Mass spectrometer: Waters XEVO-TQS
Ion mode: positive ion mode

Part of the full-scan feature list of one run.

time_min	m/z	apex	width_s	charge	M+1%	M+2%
6.61	788.683	1.3e8	12	-	-	-
6.61	788.747	1.3e8	12	-	-	-
6.61	788.811	1.3e8	12	-	-	-
6.61	788.875	1.3e8	12	-	-	-
6.61	788.939	1.3e8	12	-	-	-
6.61	789.003	1.3e8	12	-	-	-
6.61	789.067	1.3e8	12	-	-	-
6.61	788.491	1.3e8	16	-	-	-
6.61	787.787	1.3e8	35	-	-	-
6.61	787.851	1.3e8	37	-	-	-
6.61	787.915	1.3e8	39	-	-	-
6.61	787.979	1.3e8	57	-	-	-
6.61	788.427	1.3e8	29	-	-	-
6.61	788.043	1.3e8	41	-	-	-
6.61	788.107	1.3e8	59	-	-	-
6.61	788.171	1.3e8	39	-	-	-
6.61	788.235	1.3e8	39	-	-	-
6.61	788.299	1.3e8	37	-	-	-
6.61	788.363	1.3e8	35	-	-	-
6.61	789.131	1.3e8	12	-	-	-
6.61	789.195	1.3e8	10	-	-	-
6.61	789.259	1.3e8	10	-	-	-
6.61	789.323	1.3e8	10	-	-	-
6.61	787.723	1.3e8	29	-	-	-
6.61	787.531	1.3e8	31	-	-	-
6.61	787.595	1.3e8	27	-	-	-
6.61	787.659	1.3e8	27	-	-	-
6.61	832.655	1.3e8	10	-	-	-
6.61	832.719	1.3e8	10	-	-	-
6.61	832.783	1.3e8	10	-	-	-
6.61	832.847	1.3e8	10	-	-	-
6.61	833.359	1.3e8	8	-	-	-
6.61	832.911	1.3e8	10	-	-	-
6.61	832.975	1.3e8	10	-	-	-
6.61	833.039	1.3e8	10	-	-	-
6.61	833.103	1.3e8	14	-	-	-
6.61	833.167	1.3e8	8	-	-	-
6.61	833.231	1.3e8	10	-	-	-
6.61	833.295	1.3e8	8	-	-	-
6.61	832.143	1.3e8	12	-	-	-
6.61	832.207	1.3e8	12	-	-	-
6.61	832.271	1.3e8	10	-	-	-
6.61	832.335	1.3e8	10	-	-	-
6.61	832.399	1.3e8	10	-	-	-
6.61	832.463	1.3e8	10	-	-	-
6.61	832.527	1.3e8	10	-	-	-
6.61	832.591	1.3e8	10	-	-	-
6.61	831.695	1.3e8	12	-	-	-
6.61	831.759	1.3e8	12	-	-	-
6.61	831.823	1.3e8	12	-	-	-
6.61	831.951	1.3e8	14	-	-	-
6.61	832.015	1.3e8	12	-	-	-
6.61	831.887	1.3e8	59	-	-	-
6.61	831.631	1.3e8	10	-	-	-
6.61	831.567	1.3e8	10	-	-	-
6.61	832.079	1.3e8	12	-	-	-
6.75	288.355	1.3e8	14	-	-	-
6.75	288.419	1.3e8	14	-	-	-
6.75	288.483	1.3e8	10	-	-	-
6.95	361.897	1.3e8	22	-	-	-
6.95	361.001	1.3e8	149	-	-	-
6.95	359.849	1.3e8	149	-	-	-
6.95	359.913	1.3e8	149	-	-	-
7.12	145.048	1.3e8	392	-	-	-
7.12	144.984	1.3e8	392	-	-	-
7.12	144.472	1.3e8	389	-	-	-
7.12	144.536	1.3e8	392	-	-	-
7.19	145.112	1.3e8	392	-	-	-
7.22	672.514	1.3e8	8	-	-	-
7.22	672.578	1.3e8	8	-	-	-
7.22	672.642	1.3e8	8	-	-	-
7.22	672.706	1.3e8	8	-	-	-
7.22	672.770	1.3e8	8	-	-	-
7.22	672.834	1.3e8	8	-	-	-
7.22	672.898	1.3e8	8	-	-	-
7.22	672.962	1.3e8	8	-	-	-
7.22	672.450	1.3e8	8	-	-	-
7.22	673.026	1.3e8	8	-	-	-
7.22	673.154	1.3e8	8	-	-	-
7.22	673.218	1.3e8	8	-	-	-
7.22	673.282	1.3e8	8	-	-	-
7.22	716.485	1.3e8	8	-	-	-
7.22	716.549	1.3e8	8	-	-	-
7.22	716.613	1.3e8	8	-	-	-
7.22	716.741	1.3e8	8	-	-	-
7.22	716.805	1.3e8	8	-	-	-
7.22	716.869	1.3e8	8	-	-	-
7.22	716.997	1.3e8	8	-	-	-
7.22	717.061	1.3e8	8	-	-	-
7.22	717.125	1.3e8	8	-	-	-
7.22	717.189	1.3e8	8	-	-	-
7.22	717.253	1.3e8	8	-	-	-
7.22	717.317	1.3e8	8	-	-	-
7.22	716.933	1.3e8	8	-	-	-
7.22	803.532	1.3e8	8	-	-	-
7.22	805.388	1.3e8	8	-	-	-
7.22	805.196	1.3e8	8	-	-	-
7.22	805.260	1.3e8	8	-	-	-
7.22	805.324	1.3e8	8	-	-	-
7.22	848.272	1.3e8	12	-	-	-
